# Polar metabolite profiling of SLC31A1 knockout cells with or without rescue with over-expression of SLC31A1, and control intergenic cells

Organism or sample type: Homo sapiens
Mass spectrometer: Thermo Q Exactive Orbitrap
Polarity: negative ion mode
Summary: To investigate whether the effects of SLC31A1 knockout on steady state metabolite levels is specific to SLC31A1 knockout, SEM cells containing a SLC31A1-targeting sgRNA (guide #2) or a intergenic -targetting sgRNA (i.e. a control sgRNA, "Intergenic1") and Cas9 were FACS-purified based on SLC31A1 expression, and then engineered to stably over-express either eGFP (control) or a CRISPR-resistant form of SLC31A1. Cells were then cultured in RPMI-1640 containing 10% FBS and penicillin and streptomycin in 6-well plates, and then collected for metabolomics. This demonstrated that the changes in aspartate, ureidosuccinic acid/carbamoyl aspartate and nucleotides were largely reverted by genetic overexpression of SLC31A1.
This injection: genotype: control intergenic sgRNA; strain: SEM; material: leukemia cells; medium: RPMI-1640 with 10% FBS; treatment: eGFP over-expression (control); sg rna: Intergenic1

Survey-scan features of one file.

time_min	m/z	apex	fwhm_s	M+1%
0.10	157.052	4.2e5	16	-
0.13	91.030	8.7e5	15	-
0.13	148.052	5.5e5	16	-
0.13	145.052	5.2e5	15	-
0.13	163.063	5.0e5	15	-
0.13	171.068	4.8e5	15	-
0.13	133.052	4.4e5	16	-
0.13	122.036	4.1e5	16	-
0.13	111.056	3.1e5	16	-
0.15	130.041	3.9e5	15	-
0.18	107.036	1.2e6	13	-
0.18	132.057	1.0e6	15	-
0.18	121.052	5.8e5	18	-
0.18	159.068	3.6e5	15	-
0.18	118.041	3.6e5	13	-
0.23	114.936	8.8e5	22	-
0.23	116.934	3.9e5	21	-
0.28	105.936	3.7e5	91	-
0.43	107.036	1.2e6	6	-
0.43	132.057	8.7e5	7	-
0.43	121.052	5.7e5	7	-
0.43	171.068	5.3e5	6	-
0.43	163.063	4.9e5	7	-
0.43	145.052	4.6e5	6	-
0.43	159.068	4.0e5	6	-
0.43	175.063	3.5e5	6	-
0.43	131.037	2.9e5	6	-
0.43	108.020	2.8e5	6	-
0.43	189.078	2.7e5	6	-
0.45	232.925	2.9e5	3	-
0.65	166.054	1.1e6	30	-
0.65	116.929	1.0e6	45	-
0.70	232.925	3.2e5	2	-
0.70	255.100	2.9e5	3	-
0.97	107.036	3.1e6	6	-
0.97	132.057	1.9e6	6	-
0.97	172.958	1.9e6	42	-
0.97	121.052	1.4e6	6	-
0.97	148.052	1.3e6	6	-
0.97	145.052	1.3e6	6	-
0.97	166.054	1.2e6	27	-
0.97	122.036	1.0e6	6	-
0.97	171.068	1.0e6	6	-
0.97	232.925	9.9e5	3	-
0.97	163.063	9.6e5	6	-
0.97	133.052	9.0e5	6	-
0.97	136.052	9.0e5	6	-
0.97	131.036	8.7e5	5	-
0.97	157.052	7.9e5	6	-
0.97	159.068	7.4e5	6	-
0.97	175.062	7.2e5	6	-
0.97	154.947	7.0e5	6	-
0.97	130.041	6.5e5	6	-
0.97	118.041	6.2e5	6	-
0.97	189.078	5.4e5	6	-
0.97	150.067	5.3e5	6	-
0.97	108.020	4.9e5	6	-
0.97	162.067	4.5e5	6	-
0.97	119.025	4.4e5	6	-
0.97	202.073	4.3e5	6	-
0.97	160.052	4.0e5	6	-
0.97	187.062	3.9e5	6	-
0.97	186.078	3.9e5	6	-
0.97	198.078	3.8e5	6	-
0.97	177.078	3.8e5	6	-
0.97	161.047	3.8e5	6	-
0.97	164.047	3.5e5	5	-
0.97	214.073	3.4e5	6	-
0.97	166.062	3.3e5	6	-
0.97	173.047	3.3e5	6	-
0.97	178.062	3.2e5	4	-
0.97	144.057	3.2e5	6	-
0.97	173.083	3.1e5	4	-
0.97	149.047	3.0e5	6	-
0.97	152.046	3.0e5	6	-
0.97	370.869	2.8e5	4	-
0.97	210.078	2.8e5	6	-
0.97	184.063	2.7e5	5	-
1.03	114.936	4.1e5	5	-
1.14	107.036	1.6e6	7	-
1.14	232.925	3.1e5	3	-
1.38	166.054	1.2e6	24	-
1.38	232.925	8.1e5	3	-
1.49	232.925	4.1e5	4	-
1.49	108.020	2.8e5	11	-
1.54	465.305	2.8e5	10	-
1.57	159.068	3.5e6	6	-
1.57	122.036	3.4e6	6	-
1.57	175.062	3.1e6	6	-
1.57	109.041	3.0e6	6	-
1.57	157.052	2.8e6	6	-
1.57	131.036	2.8e6	6	-
1.57	133.052	2.7e6	6	-
1.57	134.036	2.6e6	6	-
1.57	118.041	2.5e6	6	-
1.57	136.052	2.3e6	6	-
1.57	120.057	1.9e6	6	-
1.57	130.041	1.9e6	6	-
1.57	198.078	1.8e6	6	-
1.57	179.057	1.4e6	6	-
1.57	225.089	1.3e6	5	-
1.57	228.089	1.3e6	3	-
1.57	119.025	1.2e6	6	-
1.57	124.052	1.1e6	6	-
1.57	105.046	1.1e6	6	-
1.57	121.041	9.8e5	6	-
1.57	123.056	9.8e5	6	-
1.57	255.100	9.7e5	4	-
1.57	241.085	9.5e5	4	-
1.57	232.925	9.1e5	3	-
1.57	243.100	8.1e5	4	-
1.57	230.105	8.0e5	4	-
1.57	237.089	7.9e5	4	-
1.57	242.105	7.3e5	3	-
1.57	108.057	7.3e5	5	-
1.57	239.105	7.1e5	3	-
1.57	125.036	7.0e5	5	-
1.57	232.084	6.7e5	3	-
1.57	224.094	6.6e5	4	-
1.57	110.036	6.3e5	5	-
1.57	257.116	6.3e5	3	-
1.57	138.067	6.2e5	5	-
1.57	251.105	6.2e5	3	-
1.57	246.100	5.9e5	5	-
1.57	253.085	5.9e5	6	-
1.57	240.089	5.9e5	3	-
1.57	244.084	5.5e5	3	-
1.57	267.100	5.5e5	3	-
1.57	269.116	5.4e5	3	-
1.57	97.041	5.1e5	6	-
1.57	282.111	5.1e5	3	-
1.57	227.105	5.1e5	8	-
1.57	120.020	4.9e5	6	-
1.57	92.026	4.8e5	8	-
1.57	138.031	4.3e5	5	-
1.57	162.031	3.9e5	5	-
1.57	127.051	3.9e5	6	-
1.57	149.036	3.7e5	5	-
1.57	113.036	3.4e5	6	-
1.57	268.096	3.4e5	8	-
1.57	249.089	3.1e5	8	-
1.57	238.109	2.8e5	4	-
1.57	135.020	2.7e5	8	-
1.60	489.278	5.1e5	10	30
1.60	821.533	4.4e5	11	-
1.60	859.533	4.0e5	13	-
1.60	98.397	2.6e5	10	-
1.62	865.504	2.8e6	10	54
1.62	883.535	2.8e6	13	50
1.62	834.530	2.2e6	14	67
1.62	747.520	2.1e6	13	-
1.62	748.528	1.7e6	19	-
1.62	861.551	1.5e6	13	49
1.62	760.514	1.4e6	18	-
1.62	722.514	1.3e6	18	39
1.62	786.530	1.2e6	16	53
1.62	775.550	9.5e5	14	-
1.62	819.519	7.5e5	11	46
1.62	911.566	7.2e5	11	59
1.62	774.543	6.8e5	14	-
1.62	909.550	6.0e5	11	60
1.62	393.769	5.6e5	24	49
1.62	395.263	5.6e5	10	26
1.62	791.544	5.3e5	13	-
1.62	114.936	5.2e5	39	-
1.62	857.519	4.8e5	13	58
1.62	720.498	4.6e5	11	-
1.62	98.398	3.4e5	6	-
1.62	619.216	2.6e5	8	20
1.65	836.544	2.1e6	18	46
1.65	870.586	1.6e6	24	-
1.65	767.544	1.3e6	37	-
1.65	863.565	1.2e6	17	-
1.65	842.555	1.0e6	17	-
1.65	812.546	1.0e6	13	-
1.65	844.570	1.0e6	13	62
1.65	536.506	9.3e5	7	43
1.65	367.231	9.1e5	8	20
1.65	810.530	9.0e5	11	55
1.65	473.283	8.7e5	11	35
1.65	381.247	8.1e5	11	-
1.65	341.206	7.6e5	14	-
1.65	746.514	7.4e5	13	-
1.65	165.041	6.4e5	13	-
1.65	867.558	5.8e5	10	-
1.65	872.600	4.9e5	10	-
1.65	773.535	4.2e5	10	-
1.65	738.510	4.0e5	10	-
1.65	762.509	3.8e5	6	-
1.65	325.158	3.4e5	6	-
1.65	671.467	3.4e5	17	47
1.65	409.279	2.9e5	8	-
1.65	397.227	2.8e5	6	-
1.68	764.524	1.7e6	22	-
1.68	742.540	1.7e6	37	-
1.68	353.216	1.1e6	11	-
1.68	325.204	8.1e5	10	-
1.68	749.532	7.7e5	11	-
1.68	716.524	6.7e5	10	-
1.68	698.559	5.6e5	13	50
